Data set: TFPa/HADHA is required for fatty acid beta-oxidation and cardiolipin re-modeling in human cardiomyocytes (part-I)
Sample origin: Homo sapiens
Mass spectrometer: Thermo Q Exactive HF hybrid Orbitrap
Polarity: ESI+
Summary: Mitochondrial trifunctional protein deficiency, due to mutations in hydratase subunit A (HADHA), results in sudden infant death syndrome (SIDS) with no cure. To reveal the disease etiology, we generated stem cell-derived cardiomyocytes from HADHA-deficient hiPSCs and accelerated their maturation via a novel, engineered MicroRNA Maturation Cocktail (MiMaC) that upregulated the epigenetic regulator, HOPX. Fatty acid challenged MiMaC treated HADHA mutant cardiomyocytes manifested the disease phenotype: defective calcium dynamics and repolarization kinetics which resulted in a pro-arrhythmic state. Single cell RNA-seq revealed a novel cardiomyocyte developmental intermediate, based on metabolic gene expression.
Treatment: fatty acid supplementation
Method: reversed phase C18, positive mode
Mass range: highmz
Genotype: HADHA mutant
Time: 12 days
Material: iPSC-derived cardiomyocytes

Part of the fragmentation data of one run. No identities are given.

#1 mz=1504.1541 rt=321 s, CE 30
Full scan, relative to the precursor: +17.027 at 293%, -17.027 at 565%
[1504.1667] 6; [770.6038] 7; [769.5974] 2; [735.5717] 4; [734.5691] 6; [362.2769] 3; [361.2744] 3; [185.0768] 7; [184.0734] 100; [124.9998] 5; [86.0965] 10

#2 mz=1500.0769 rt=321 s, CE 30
[768.5904] 7; [751.5463] 4; [734.5696] 13; [611.5308] 3; [610.5269] 7; [609.5241] 4; [391.2802] 14; [390.2770] 23; [387.2902] 3; [363.2803] 5; [362.2772] 27; [361.2738] 40; [293.3030] 3; [292.2992] 5; [203.1792] 5; [184.0735] 100; [147.1169] 3; [135.1170] 3; [133.1013] 6; [131.0857] 4; [129.0547] 4; [124.9999] 5; [121.1013] 5; [119.0857] 8; [117.0698] 3; [109.1013] 5; [107.0855] 5; [105.0700] 6; [97.0649] 3; [95.0856] 10; [93.0700] 8; [91.0543] 10; [86.0965] 10; [83.0856] 3; [81.0700] 12; [79.0543] 8

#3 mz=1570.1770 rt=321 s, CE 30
[1570.1792] 5; [836.6152] 5; [810.6028] 4; [760.5855] 4; [734.5706] 4; [184.0734] 100; [124.9999] 6; [86.0965] 11

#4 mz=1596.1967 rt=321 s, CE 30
[837.6191] 5; [836.6179] 5; [761.5900] 4; [760.5868] 5; [185.0769] 6; [184.0734] 100; [124.9999] 7; [86.0965] 12

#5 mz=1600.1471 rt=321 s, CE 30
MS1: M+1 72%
[760.5850] 21; [734.5681] 2; [304.2198] 2; [185.0771] 4; [184.0734] 100; [125.0001] 4; [86.0964] 8

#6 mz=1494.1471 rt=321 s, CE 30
[1494.1455] 6; [760.5848] 8; [734.5692] 8; [184.0733] 100; [124.9999] 5; [86.0965] 10

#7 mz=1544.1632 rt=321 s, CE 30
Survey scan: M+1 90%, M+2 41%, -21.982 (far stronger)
[1544.1615] 6; [810.6011] 8; [784.5807] 3; [760.5881] 2; [734.5703] 7; [184.0734] 100; [124.9999] 5; [86.0965] 12

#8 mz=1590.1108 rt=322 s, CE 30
[751.5432] 4; [750.5427] 8; [656.5663] 15; [655.5683] 15; [610.5259] 10; [609.5247] 14; [391.2805] 14; [390.2769] 55; [362.2766] 36; [361.2741] 100; [304.2088] 11; [292.2977] 14; [269.2262] 8; [203.1794] 13; [184.0728] 3; [161.1318] 3; [147.1168] 8; [145.1013] 4; [135.1164] 3; [133.1010] 12; [131.0864] 6; [129.0545] 4; [123.0805] 3; [121.1011] 10; [119.0857] 19; [117.0701] 4; [109.1008] 9; [107.0855] 12; [105.0699] 15; [97.1012] 3; [97.0647] 4; [95.0856] 19; [93.0700] 15; [91.0543] 22; [81.0699] 22; [79.0542] 15

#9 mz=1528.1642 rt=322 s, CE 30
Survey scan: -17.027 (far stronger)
[1528.1729] 4; [768.5907] 9; [760.5854] 14; [184.0735] 100; [124.9999] 6; [86.0965] 11

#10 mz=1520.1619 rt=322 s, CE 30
[1520.1625] 6; [760.5850] 20; [184.0733] 100; [124.9999] 5; [86.0965] 10

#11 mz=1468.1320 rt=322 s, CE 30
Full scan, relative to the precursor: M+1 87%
[1468.1315] 9; [734.5695] 21; [184.0734] 100; [124.9999] 5; [86.0965] 10

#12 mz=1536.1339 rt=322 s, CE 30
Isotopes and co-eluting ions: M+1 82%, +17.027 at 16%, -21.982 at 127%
[760.5858] 26; [304.2254] 2; [184.0735] 100; [124.9999] 4; [86.0965] 9

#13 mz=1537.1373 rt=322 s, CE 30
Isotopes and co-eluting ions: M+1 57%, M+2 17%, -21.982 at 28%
[761.5880] 14; [760.5851] 14; [185.0769] 5; [184.0734] 100; [125.0004] 3; [86.0964] 7

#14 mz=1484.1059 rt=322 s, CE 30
[760.5861] 15; [734.5695] 12; [184.0734] 100; [124.9998] 4; [86.0964] 7

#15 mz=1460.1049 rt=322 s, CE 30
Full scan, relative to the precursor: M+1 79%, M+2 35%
[760.5845] 26; [184.0734] 100; [124.9995] 3; [86.0965] 6

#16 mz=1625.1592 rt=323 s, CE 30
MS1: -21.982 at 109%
[761.5850] 11; [760.5804] 14; [712.7631] 4; [304.2111] 15; [197.1360] 3; [185.0775] 4; [184.0735] 100; [181.5827] 3; [133.5406] 3; [125.0001] 3; [86.0967] 5

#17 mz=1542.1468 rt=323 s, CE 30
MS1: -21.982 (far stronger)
[1542.1445] 15; [782.5668] 100; [782.4001] 2; [774.5991] 3; [760.5807] 2; [723.4933] 27; [599.5004] 36; [577.5169] 18; [361.2748] 2; [304.2177] 6; [198.0891] 7; [184.0734] 61; [146.9818] 61; [124.9998] 2; [95.0853] 5; [86.9484] 3; [86.0965] 35; [83.0854] 3; [81.0697] 3; [71.0730] 2

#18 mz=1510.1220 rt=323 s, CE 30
[760.5851] 15; [184.0734] 100; [124.9998] 4; [86.0965] 8

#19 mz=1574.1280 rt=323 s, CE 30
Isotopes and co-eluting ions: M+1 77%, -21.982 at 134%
[761.5880] 10; [760.5818] 9; [712.8342] 3; [593.8842] 2; [393.2330] 3; [304.2156] 12; [275.6104] 2; [213.8908] 2; [185.0770] 9; [184.0734] 100; [180.4419] 2; [144.2044] 2; [139.3324] 2; [124.9998] 3; [108.3082] 2; [101.9940] 2; [86.0965] 10

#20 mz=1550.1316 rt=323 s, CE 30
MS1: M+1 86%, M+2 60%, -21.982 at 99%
[760.5851] 20; [304.2079] 3; [184.0734] 100; [124.9999] 4; [86.0965] 9

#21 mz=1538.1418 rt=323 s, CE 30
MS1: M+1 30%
[762.5886] 6; [761.5859] 10; [760.5786] 7; [304.2264] 4; [185.0769] 11; [184.0734] 100; [86.0962] 7

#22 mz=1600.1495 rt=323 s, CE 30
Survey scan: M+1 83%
[760.5862] 24; [184.0734] 100; [125.0000] 4; [86.0965] 7

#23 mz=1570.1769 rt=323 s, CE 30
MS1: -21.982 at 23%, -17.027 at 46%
[1570.1760] 5; [810.6011] 9; [760.5855] 10; [184.0733] 100; [124.9998] 6; [86.0964] 11

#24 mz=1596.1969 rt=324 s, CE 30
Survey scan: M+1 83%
[1596.1959] 6; [836.6147] 11; [760.5844] 11; [304.2079] 3; [198.0894] 2; [184.0734] 100; [124.9996] 6; [86.0964] 11

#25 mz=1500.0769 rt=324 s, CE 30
[957.5369] 7; [710.9460] 7; [609.5253] 12; [530.0556] 8; [460.0685] 7; [390.2772] 43; [361.3152] 8; [361.2727] 100; [304.2184] 30; [217.2054] 8; [184.0737] 15; [179.5442] 9; [147.1171] 7; [133.1008] 8; [119.0856] 11; [105.0704] 10; [91.0541] 11

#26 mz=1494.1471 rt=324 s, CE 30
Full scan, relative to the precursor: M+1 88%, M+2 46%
[1494.1471] 8; [760.5847] 13; [734.5690] 11; [184.0733] 100; [124.9997] 4; [86.0964] 9

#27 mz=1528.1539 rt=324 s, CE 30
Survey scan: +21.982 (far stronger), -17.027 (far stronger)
[768.5890] 6; [760.5836] 15; [304.2043] 4; [184.0733] 100; [124.9996] 5; [86.0966] 9

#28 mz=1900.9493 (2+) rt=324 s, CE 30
[1522.1593] 3; [1521.1639] 11; [1520.1665] 12; [761.5868] 5; [760.5846] 12; [185.0767] 5; [184.0733] 100; [124.9999] 5; [86.0964] 8

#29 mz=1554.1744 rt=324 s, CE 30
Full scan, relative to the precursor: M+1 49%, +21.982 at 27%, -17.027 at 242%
[1554.1814] 5; [794.6066] 8; [763.5900] 2; [762.5902] 3; [761.5898] 3; [760.5820] 8; [186.0777] 3; [185.0768] 6; [184.0734] 100; [124.9998] 6; [86.0964] 10

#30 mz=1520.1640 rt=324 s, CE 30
[1520.1620] 8; [760.5849] 22; [184.0734] 100; [124.9999] 6; [86.0965] 11

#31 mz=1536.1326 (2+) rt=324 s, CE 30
[760.5846] 42; [304.1951] 3; [184.0734] 100; [124.9996] 3; [86.0964] 5

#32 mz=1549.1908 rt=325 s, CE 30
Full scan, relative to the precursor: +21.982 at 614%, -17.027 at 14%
[1549.1907] 9; [788.6149] 4; [787.5991] 4; [762.5939] 4; [761.5909] 4; [186.0778] 5; [185.0768] 17; [184.0734] 100; [124.9999] 7; [104.1068] 2; [87.0997] 2; [86.0965] 13

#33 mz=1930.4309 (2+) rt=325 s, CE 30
[1521.1661] 3; [1520.1681] 6; [761.5876] 5; [760.5842] 22; [185.0763] 2; [184.0733] 100; [124.9999] 5; [86.0964] 8

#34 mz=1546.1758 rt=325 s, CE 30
[1546.1768] 5; [786.6005] 8; [760.5849] 8; [184.0733] 100; [124.9999] 6; [86.0965] 10

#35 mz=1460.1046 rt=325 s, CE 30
[761.5892] 10; [760.5854] 10; [185.0772] 7; [184.0735] 100; [125.0000] 3; [86.0965] 7

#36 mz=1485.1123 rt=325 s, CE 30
[762.5937] 3; [761.5876] 6; [760.5865] 16; [185.0765] 4; [184.0735] 100; [124.9996] 4; [86.0965] 7

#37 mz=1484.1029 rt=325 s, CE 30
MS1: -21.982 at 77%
[760.5855] 27; [304.2193] 3; [184.0734] 100; [125.0000] 4; [86.0965] 6

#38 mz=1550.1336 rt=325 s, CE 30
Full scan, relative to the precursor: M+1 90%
[760.5857] 29; [185.0775] 3; [184.0734] 100; [125.0001] 3; [86.0965] 7

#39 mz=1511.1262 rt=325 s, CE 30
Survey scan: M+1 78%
[761.5881] 8; [760.5850] 16; [185.0769] 4; [184.0734] 100; [125.0000] 4; [86.0964] 7

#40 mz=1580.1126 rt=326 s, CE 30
[606.6686] 2; [606.5541] 82; [605.5502] 100; [352.2832] 4; [341.3065] 2; [339.2908] 2; [304.1993] 4; [265.2526] 5; [184.0734] 21; [135.1165] 4; [121.1012] 4; [111.1166] 4; [109.1013] 8; [97.1012] 8; [95.0856] 12; [85.1012] 5; [83.0856] 9; [81.0700] 11; [71.0858] 6
